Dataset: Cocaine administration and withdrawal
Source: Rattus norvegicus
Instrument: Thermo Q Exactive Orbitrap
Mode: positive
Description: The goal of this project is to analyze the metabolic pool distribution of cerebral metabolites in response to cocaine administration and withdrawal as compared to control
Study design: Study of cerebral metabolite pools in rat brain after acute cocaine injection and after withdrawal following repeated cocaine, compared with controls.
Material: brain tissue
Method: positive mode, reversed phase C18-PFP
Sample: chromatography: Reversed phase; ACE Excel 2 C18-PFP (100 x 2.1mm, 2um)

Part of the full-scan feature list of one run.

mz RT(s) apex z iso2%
229.2 307 4.3e5 1 -
283.2 307 2.9e5 - -
228.4 307 2.0e5 - -
245.5 307 1.8e5 - -
354.2 308 4.3e5 1 6
359.3 308 2.3e5 - -
260.0 308 1.9e5 - -
346.3 308 1.7e5 1 -
324.4 309 1.9e6 1 3
323.5 309 4.7e5 - -
332.0 310 4.8e5 1 -
235.2 310 2.6e5 - -
337.2 310 1.9e5 1 -
612.3 311 1.5e5 1 16
426.2 311 3.0e5 1 -
341.9 311 1.7e5 1 -
283.9 313 1.8e5 1 -
289.1 314 1.6e5 - -
378.2 314 1.6e7 1 3
361.0 314 3.7e6 1 2
383.4 314 1.2e6 1 4
329.9 314 4.6e5 1 -
313.1 314 2.2e5 - -
335.2 314 1.7e5 1 -
272.0 315 1.7e5 1 -
279.1 315 4.1e5 1 -
334.0 315 2.4e5 - -
290.0 319 2.5e5 1 -
206.2 319 1.7e5 - -
252.2 319 2.4e5 1 -
304.1 320 2.1e5 1 -
450.2 322 1.9e7 1 4
433.1 322 5.9e6 1 5
455.4 322 2.9e6 1 5
492.1 322 1.7e5 - -
494.4 324 2.0e5 1 -
87.1 325 4.3e5 - -
394.2 327 5.0e5 1 -
478.3 327 2.7e5 1 -
520.4 327 2.6e5 - -
399.3 327 1.8e5 1 -
522.3 328 1.8e7 1 5
505.2 328 2.4e6 1 7
527.5 328 2.4e6 1 5
504.6 328 3.6e5 - -
605.6 328 1.6e5 - -
564.2 328 1.6e5 1 -
370.2 329 4.4e5 1 -
375.4 329 1.8e5 1 -
346.2 331 3.9e5 1 -
642.2 331 1.9e5 1 15
351.3 331 1.5e5 1 -
496.4 331 2.9e5 1 -
401.4 332 2.7e5 1 10
396.1 333 7.6e5 1 6
522.4 333 6.5e5 - -
544.4 333 2.2e5 1 -
594.3 333 1.1e7 1 7
599.5 333 1.8e6 1 8
577.2 333 1.4e6 1 7
480.3 333 5.5e5 1 6
320.2 333 2.2e5 1 -
502.4 333 1.9e5 1 -
372.1 334 7.8e5 1 6
377.4 334 2.6e5 1 -
296.2 335 1.7e5 1 -
666.3 338 4.4e6 1 8
671.6 338 1.3e6 1 10
649.2 338 4.7e5 1 9
322.2 339 2.1e5 1 -
353.4 339 1.6e5 1 -
348.1 340 4.1e5 1 -
374.1 341 2.0e6 1 5
357.2 341 2.2e5 1 -
734.7 342 7.6e5 1 10
379.4 342 5.5e5 1 -
348.2 342 2.0e5 - -
614.1 342 1.8e5 1 26
378.4 344 6.6e5 - -
738.4 344 2.1e6 1 11
743.7 344 2.4e5 1 17
380.8 344 1.8e5 - -
300.2 346 1.7e5 - -
160.9 348 2.0e5 - -
810.4 350 4.3e5 1 13
414.3 350 3.2e5 1 25
610.3 350 1.7e5 - -
608.4 351 2.1e5 1 -
413.4 352 2.0e5 - -
391.0 352 4.5e5 1 22
381.3 352 3.8e5 1 -
388.0 352 2.8e5 1 -
376.1 353 1.3e6 1 -
738.8 353 6.4e5 - -
359.2 353 2.1e5 1 -
375.5 353 1.7e5 - -
450.3 356 1.6e5 - -
417.4 357 4.6e5 1 -
811.0 357 1.1e7 1 13
620.7 357 3.8e5 - -
